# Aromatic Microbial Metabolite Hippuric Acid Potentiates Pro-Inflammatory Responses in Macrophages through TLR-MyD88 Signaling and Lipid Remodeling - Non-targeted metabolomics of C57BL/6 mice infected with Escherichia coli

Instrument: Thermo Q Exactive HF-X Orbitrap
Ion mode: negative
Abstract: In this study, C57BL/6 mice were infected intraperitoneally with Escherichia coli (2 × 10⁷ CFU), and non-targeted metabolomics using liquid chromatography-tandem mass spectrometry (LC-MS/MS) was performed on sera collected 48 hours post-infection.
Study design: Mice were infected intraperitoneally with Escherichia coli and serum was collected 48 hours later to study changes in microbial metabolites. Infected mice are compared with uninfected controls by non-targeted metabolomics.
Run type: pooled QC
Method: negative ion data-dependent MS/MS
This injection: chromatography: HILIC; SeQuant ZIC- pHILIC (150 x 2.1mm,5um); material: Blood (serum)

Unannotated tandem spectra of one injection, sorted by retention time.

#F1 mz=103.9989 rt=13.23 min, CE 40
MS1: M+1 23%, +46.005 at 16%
52.024 90
66.515 87
68.006 90
70.832 93
82.701 88
91.847 100

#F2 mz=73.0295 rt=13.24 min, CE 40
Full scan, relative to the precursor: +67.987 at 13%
50.433 3
73.029 100

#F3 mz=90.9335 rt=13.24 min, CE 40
59.967 7
74.991 100
90.934 30

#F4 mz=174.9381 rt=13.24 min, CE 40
78.959 43
156.946 100

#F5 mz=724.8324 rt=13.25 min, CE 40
56.000 7
78.959 13
156.946 54
159.998 7
174.957 87
180.196 7
336.871 34
354.879 20
366.736 9
372.892 100
429.368 10

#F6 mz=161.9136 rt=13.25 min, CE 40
107.138 3
115.921 100
144.891 4
161.914 20

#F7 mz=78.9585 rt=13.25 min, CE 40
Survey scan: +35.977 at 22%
78.919 1
78.959 100

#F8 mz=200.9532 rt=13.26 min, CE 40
64.984 3
68.907 3
77.892 3
78.959 18
97.022 3
145.986 3
156.946 100
182.942 4
200.953 96

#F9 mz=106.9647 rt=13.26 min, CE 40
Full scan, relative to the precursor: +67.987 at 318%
76.980 13
78.959 100

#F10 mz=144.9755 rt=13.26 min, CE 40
50.436 77
50.491 70
63.160 83
64.698 79
90.411 85
114.353 100
118.949 84
125.642 79

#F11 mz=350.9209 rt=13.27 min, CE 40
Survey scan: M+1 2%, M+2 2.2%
78.959 19
156.946 70
174.957 100
304.256 3

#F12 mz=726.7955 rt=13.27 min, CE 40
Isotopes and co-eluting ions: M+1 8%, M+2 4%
50.928 2
57.904 2
78.959 5
114.996 2
118.848 3
156.947 7
169.844 2
276.891 10
278.869 21
338.861 7
356.857 50
374.867 100
514.026 3
550.833 14

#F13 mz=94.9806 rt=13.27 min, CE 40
53.886 4
54.730 5
56.248 5
65.566 4
65.819 5
72.777 4
77.970 100

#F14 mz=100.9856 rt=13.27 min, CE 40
54.983 49
73.029 100

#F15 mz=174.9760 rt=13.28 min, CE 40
78.959 41
156.946 100

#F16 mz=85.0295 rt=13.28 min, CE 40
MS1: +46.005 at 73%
60.484 43
78.584 38
85.030 100

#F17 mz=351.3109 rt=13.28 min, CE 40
78.959 28
156.946 83
174.957 100

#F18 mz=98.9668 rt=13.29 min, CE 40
58.118 100
58.985 99
65.921 95
76.863 96
91.190 95

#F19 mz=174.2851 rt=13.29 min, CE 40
78.959 41
156.946 100

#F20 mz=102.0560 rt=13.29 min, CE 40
54.439 59
63.723 68
102.056 100

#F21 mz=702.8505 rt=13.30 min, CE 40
139.089 10
152.130 13
156.946 68
174.957 100
207.075 12
350.921 57
565.467 11
633.138 14

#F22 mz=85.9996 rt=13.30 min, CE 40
55.780 8
72.216 8
86.000 100

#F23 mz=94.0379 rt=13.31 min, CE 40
51.990 3
66.035 7
76.970 14
94.038 100

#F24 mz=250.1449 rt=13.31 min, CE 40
78.959 34
178.051 6
216.850 19
231.874 31
232.873 6
234.113 6
244.857 6
250.145 100

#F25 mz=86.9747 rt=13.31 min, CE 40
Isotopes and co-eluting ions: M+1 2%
78.959 100

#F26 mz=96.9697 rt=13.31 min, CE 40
76.970 4
78.959 100
78.967 31
79.957 2
96.969 14

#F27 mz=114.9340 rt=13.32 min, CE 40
97.931 28
114.934 100

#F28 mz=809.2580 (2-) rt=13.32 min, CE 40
162.056 33
168.031 84
169.098 64
184.073 82
216.066 23
281.125 70
603.760 24
640.713 24
649.716 32
658.724 43
751.274 56
760.274 100
760.764 29
769.276 82
791.252 55
800.252 59
809.256 49
1211.823 24

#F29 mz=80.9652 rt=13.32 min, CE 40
78.959 38
80.965 100

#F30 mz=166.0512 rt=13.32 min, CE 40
68.996 2
79.957 61
80.965 3
136.053 3
150.010 3
166.054 100

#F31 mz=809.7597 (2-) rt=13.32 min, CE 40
114.020 18
128.036 20
149.270 18
168.030 53
169.098 50
174.957 22
184.073 41
248.108 20
266.116 26
281.125 51
416.563 20
649.719 22
659.230 26
751.763 32
760.270 32
760.775 100
769.271 25
769.780 58
791.742 33
800.749 30
809.755 50

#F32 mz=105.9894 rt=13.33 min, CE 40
59.996 100
78.959 12
105.989 9

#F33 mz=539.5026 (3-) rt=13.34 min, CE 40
188.384 91
214.283 83
323.639 87
537.890 89
1226.079 86
1429.149 100

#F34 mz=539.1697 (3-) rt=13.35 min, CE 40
126.143 85
225.417 98
235.202 91
274.029 85
304.269 100
734.324 91
1093.561 98
1322.209 93
1356.296 94

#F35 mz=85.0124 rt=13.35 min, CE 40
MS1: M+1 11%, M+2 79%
76.259 76
76.991 100

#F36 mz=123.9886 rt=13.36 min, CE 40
58.441 84
67.671 61
76.113 64
78.959 100

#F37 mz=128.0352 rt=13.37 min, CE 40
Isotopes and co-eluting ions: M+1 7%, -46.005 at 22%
59.973 44
69.948 42
113.856 42
128.035 100

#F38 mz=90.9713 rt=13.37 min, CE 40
59.967 7
74.991 100
75.962 2
90.971 2

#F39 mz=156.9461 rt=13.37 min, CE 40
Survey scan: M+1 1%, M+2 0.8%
78.959 100
156.946 83

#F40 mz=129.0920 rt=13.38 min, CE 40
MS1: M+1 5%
55.881 25
57.349 20
69.203 22
72.057 25
102.306 22
116.219 21
129.092 100
